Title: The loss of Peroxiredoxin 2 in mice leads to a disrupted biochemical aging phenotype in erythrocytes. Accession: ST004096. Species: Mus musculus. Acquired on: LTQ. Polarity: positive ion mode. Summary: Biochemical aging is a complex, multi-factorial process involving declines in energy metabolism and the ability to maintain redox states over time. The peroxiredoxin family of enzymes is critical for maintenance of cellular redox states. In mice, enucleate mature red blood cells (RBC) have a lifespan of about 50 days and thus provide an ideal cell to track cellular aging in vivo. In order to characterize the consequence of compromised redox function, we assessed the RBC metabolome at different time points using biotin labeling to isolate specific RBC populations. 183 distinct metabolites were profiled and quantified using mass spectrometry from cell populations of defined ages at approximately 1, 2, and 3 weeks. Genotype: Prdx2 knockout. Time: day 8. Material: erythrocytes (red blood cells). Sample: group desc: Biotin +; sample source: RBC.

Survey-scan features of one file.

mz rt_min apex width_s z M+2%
452.9 4.50 1.4e4 4 - -
138.2 4.50 1.4e4 32 - -
495.7 4.50 9.2e3 3 - -
415.3 4.50 9.1e3 9 - -
540.1 4.50 7.9e3 3 - -
404.1 4.50 2.1e4 2 - -
393.5 4.50 1.7e4 2 - -
403.2 4.50 1.5e4 3 - -
405.2 4.50 1.2e4 2 - -
408.5 4.50 1.1e4 5 - -
386.3 4.50 8.7e3 3 - -
406.3 4.50 8.4e3 3 - -
523.0 4.50 7.7e3 3 1 -
370.3 4.50 7.1e3 5 - -
670.1 4.51 1.9e4 4 1 -
411.4 4.52 3.5e4 8 - -
504.1 4.52 1.9e4 2 - -
115.2 4.52 1.7e4 23 - -
310.2 4.52 1.0e4 21 - -
664.3 4.52 8.8e3 4 - -
508.2 4.52 6.9e3 3 - -
148.3 4.52 3.2e4 24 - -
684.5 4.52 1.6e4 2 - -
505.1 4.52 1.1e4 4 - -
429.3 4.52 7.9e3 2 - -
685.2 4.52 7.8e3 2 - -
672.4 4.52 6.7e3 3 - -
519.3 4.53 1.3e4 3 - -
351.4 4.53 9.4e3 1 - -
679.8 4.53 8.9e3 4 - -
214.2 4.54 3.5e4 3 - -
270.1 4.54 3.4e4 3 - -
810.8 4.54 1.6e4 3 - -
503.3 4.54 8.8e3 4 - -
530.3 4.54 8.4e3 2 - -
149.0 4.55 6.7e4 74 - -
236.1 4.55 2.8e4 3 - -
384.3 4.55 1.5e4 6 - -
343.2 4.55 2.1e4 3 - -
342.2 4.55 1.3e4 3 - -
